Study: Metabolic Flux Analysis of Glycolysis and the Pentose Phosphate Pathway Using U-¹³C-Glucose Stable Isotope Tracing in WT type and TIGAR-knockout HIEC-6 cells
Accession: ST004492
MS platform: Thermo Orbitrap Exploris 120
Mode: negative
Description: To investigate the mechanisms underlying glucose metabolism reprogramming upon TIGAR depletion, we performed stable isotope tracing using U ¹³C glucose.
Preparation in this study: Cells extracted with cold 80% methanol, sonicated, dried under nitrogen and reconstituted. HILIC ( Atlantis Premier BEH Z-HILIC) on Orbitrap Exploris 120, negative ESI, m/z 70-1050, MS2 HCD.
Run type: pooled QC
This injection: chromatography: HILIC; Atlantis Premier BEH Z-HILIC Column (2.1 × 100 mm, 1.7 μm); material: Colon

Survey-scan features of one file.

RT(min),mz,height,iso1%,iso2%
4.69,538.0115,3.6e4,-,-
4.69,618.0353,3.0e4,-,-
4.69,803.9565,2.6e4,-,-
4.69,863.9777,2.5e4,-,-
4.69,769.0200,2.3e4,-,-
4.69,885.9608,2.3e4,52,-
4.70,702.0172,1.0e5,19,-
4.70,466.9828,8.7e4,44,-
4.70,465.9850,8.5e4,-,-
4.70,620.0145,7.8e4,17,-
4.70,784.0206,6.7e4,23,-
4.70,548.9859,6.4e4,36,-
4.70,629.9910,4.9e4,-,-
4.70,736.9542,4.6e4,46,-
4.70,818.9583,4.4e4,48,-
4.70,712.9956,3.9e4,-,-
4.70,866.0250,3.9e4,-,-
4.70,735.9557,3.6e4,-,-
4.70,641.9971,3.4e4,25,-
4.70,778.9948,2.7e4,62,-
4.70,677.9745,2.4e4,-,-
4.70,717.9917,2.4e4,-,-
4.71,574.9930,9.4e4,17,-
4.71,817.9582,3.6e4,-,-
4.71,900.9625,3.3e4,54,-
4.71,711.9944,3.2e4,-,-
4.71,632.9527,2.2e4,-,-
4.71,948.0289,2.2e4,-,-
4.72,410.9872,1.1e5,13,-
4.72,656.9960,1.0e5,19,-
4.72,738.9995,6.6e4,22,-
4.72,492.9903,6.1e4,-,-
4.72,563.9867,4.9e4,45,-
4.72,751.9553,4.4e4,34,-
4.72,509.0218,4.0e4,16,-
4.72,821.0041,3.8e4,-,-
4.72,669.9518,3.5e4,54,-
4.72,833.9595,3.5e4,40,-
4.72,668.9509,3.3e4,-,-
4.72,427.0185,3.0e4,-,-
4.72,672.9740,2.8e4,-,-
4.72,915.9619,2.7e4,-,-
4.72,832.9603,2.3e4,-,-
4.72,903.0100,2.2e4,-,-
4.72,645.9905,3.5e4,51,-
4.73,814.0808,6.1e4,32,-
4.73,529.1119,4.4e4,-,-
4.73,732.0773,4.4e4,-,-
4.73,754.0602,3.8e4,-,-
4.73,671.1362,3.7e4,-,-
4.73,611.1152,3.7e4,-,-
4.73,896.0834,3.5e4,-,-
4.73,693.1181,2.9e4,-,-
4.73,753.1392,2.9e4,-,-
4.73,836.0636,2.8e4,-,-
4.73,859.1015,2.6e4,-,-
4.74,648.0961,1.3e5,21,-
4.74,626.1146,1.2e5,22,-
4.74,708.1172,8.7e4,25,-
4.74,560.2311,6.2e4,-,-
4.74,790.1210,5.6e4,23,-
4.74,743.0532,4.6e4,-,-
4.74,519.1916,4.5e4,-,-
4.74,589.1330,4.3e4,24,-
4.74,730.0991,4.2e4,-,-
4.74,507.1307,4.2e4,-,-
4.74,506.0717,3.4e4,-,-
4.74,588.0747,3.3e4,-,-
4.74,828.2194,3.3e4,-,-
4.74,825.0551,3.0e4,-,-
4.74,931.0211,2.8e4,-,-
4.74,911.1454,2.8e4,-,-
4.74,672.0574,2.7e4,-,-
4.74,447.1089,2.6e4,-,-
4.74,922.1203,2.5e4,-,-
4.74,664.0700,2.5e4,-,-
4.74,545.1147,2.5e4,-,-
4.74,582.0677,2.5e4,-,-
4.74,646.0507,2.2e4,-,-
4.74,500.0637,2.2e4,-,-
4.74,425.1268,2.1e4,-,-
4.74,563.0485,2.1e4,-,-
4.74,481.0461,2.1e4,-,-
4.75,437.0225,1.1e5,-,-
4.75,865.2019,9.3e4,37,-
4.75,805.1807,7.3e4,34,-
4.75,579.0478,5.6e4,-,-
4.75,889.1615,5.5e4,42,-
4.75,971.1638,5.3e4,42,-
4.75,757.1151,5.1e4,-,-
4.75,504.2632,4.7e4,-,-
4.75,947.2048,4.4e4,-,-
4.75,746.2174,4.1e4,-,-
4.75,1046.2487,4.1e4,-,-
4.75,582.2112,4.0e4,-,-
4.75,436.0250,3.9e4,-,-
4.75,664.2146,3.9e4,-,-
4.75,408.1625,3.5e4,-,-
4.75,840.1173,3.5e4,57,-
4.75,677.1516,3.3e4,-,-
4.75,839.1186,3.2e4,-,-
4.75,745.1589,2.9e4,-,-
4.75,450.0674,2.7e4,-,-
4.75,600.0314,2.7e4,-,-
4.75,578.0482,2.6e4,-,-
4.75,834.2370,2.6e4,-,-
4.75,547.1865,2.5e4,-,-
4.75,799.1725,2.4e4,-,-
4.75,945.0855,2.3e4,-,-
4.75,657.1485,2.2e4,-,-
4.75,900.1368,2.1e4,-,-
4.75,768.1992,2.1e4,-,-
4.76,493.1175,1.6e5,21,23
4.76,641.1747,1.5e5,22,-
4.76,783.1992,1.4e5,37,-
4.76,559.1722,1.4e5,20,-
4.76,940.2832,1.1e5,37,-
4.76,723.1778,1.1e5,27,-
4.76,511.1063,1.1e5,-,-
4.76,477.1688,1.1e5,15,-
4.76,393.1501,1.0e5,13,-
4.76,471.1609,9.9e4,-,-
4.76,1015.3653,9.6e4,43,-
4.76,512.1048,9.3e4,-,-
4.76,594.1080,8.9e4,-,-
4.76,798.2602,8.5e4,40,-
4.76,729.2114,7.1e4,70,-
4.76,513.1456,7.0e4,-,-
4.76,1022.2851,6.8e4,47,-
4.76,880.2636,6.8e4,-,-
4.76,728.2117,6.7e4,-,-
4.76,499.1509,6.3e4,-,-
4.76,891.2647,5.5e4,-,-
4.76,751.1929,5.5e4,65,-
4.76,716.2563,5.5e4,41,-
4.76,513.1039,5.4e4,-,-
4.76,968.2987,5.2e4,83,-
4.76,676.1115,5.1e4,65,-
4.76,593.1081,5.0e4,-,-
4.76,758.1145,4.8e4,58,-
4.76,439.2135,4.8e4,-,-
4.76,663.1567,4.6e4,-,-
4.76,750.1940,4.6e4,-,-
4.76,752.2336,4.4e4,-,-
4.76,581.1544,4.4e4,-,-
4.76,915.1988,4.4e4,49,-
4.76,675.1133,4.2e4,-,-
4.76,833.1953,4.1e4,-,-
4.76,575.1456,4.1e4,-,-
4.76,955.3461,4.0e4,-,-
4.76,814.2325,4.0e4,-,-
4.76,962.2677,3.9e4,-,-
4.76,710.2474,3.9e4,-,-
4.76,832.1975,3.7e4,-,-
4.76,834.1927,3.7e4,-,-
4.76,595.1486,3.7e4,-,-
4.76,428.0854,3.6e4,-,-
4.76,654.1297,3.5e4,-,-
4.76,415.0408,3.4e4,-,-
4.76,736.1313,3.4e4,-,-
4.76,717.1698,3.2e4,29,-
4.76,635.1665,3.1e4,-,-
4.76,879.2190,2.7e4,-,-
4.76,427.0875,2.7e4,-,-
4.76,990.2790,2.6e4,-,-
4.76,792.2531,2.6e4,-,-
4.76,515.1428,2.6e4,-,-
4.76,1037.3494,2.6e4,-,-
4.76,914.1985,2.4e4,-,-
4.76,874.2541,2.4e4,-,-
4.76,991.3244,2.4e4,-,-
4.76,989.2805,2.2e4,-,-
4.76,938.3302,1.6e5,41,-
4.76,863.2484,1.3e5,32,-
4.76,544.1122,1.2e5,-,-
4.76,462.1097,1.1e5,15,-
4.76,1018.3802,1.1e5,46,-
4.76,757.3107,9.3e4,-,-
4.76,803.2268,9.1e4,30,-
4.76,1020.3318,8.9e4,54,-
4.76,435.0691,8.9e4,-,-
4.76,721.2246,7.8e4,24,-
4.76,885.2297,6.9e4,31,-
4.76,595.1060,6.7e4,-,-
4.76,674.1580,5.9e4,47,-
4.76,639.2222,5.8e4,-,-
4.76,505.1764,5.3e4,-,-
4.76,673.1606,5.3e4,-,-
4.76,913.2459,5.2e4,-,-
4.76,436.0669,4.7e4,-,-
4.76,756.1606,4.7e4,72,25
4.76,960.3111,4.6e4,-,-
4.76,1042.3135,4.3e4,-,-
4.76,861.2947,4.0e4,-,-
4.76,675.1942,4.0e4,-,-
4.76,633.2129,3.8e4,-,-
4.76,1027.2553,3.8e4,-,-
4.76,838.1643,3.4e4,51,-
4.76,967.2322,3.3e4,-,-
4.76,890.2646,3.3e4,-,-
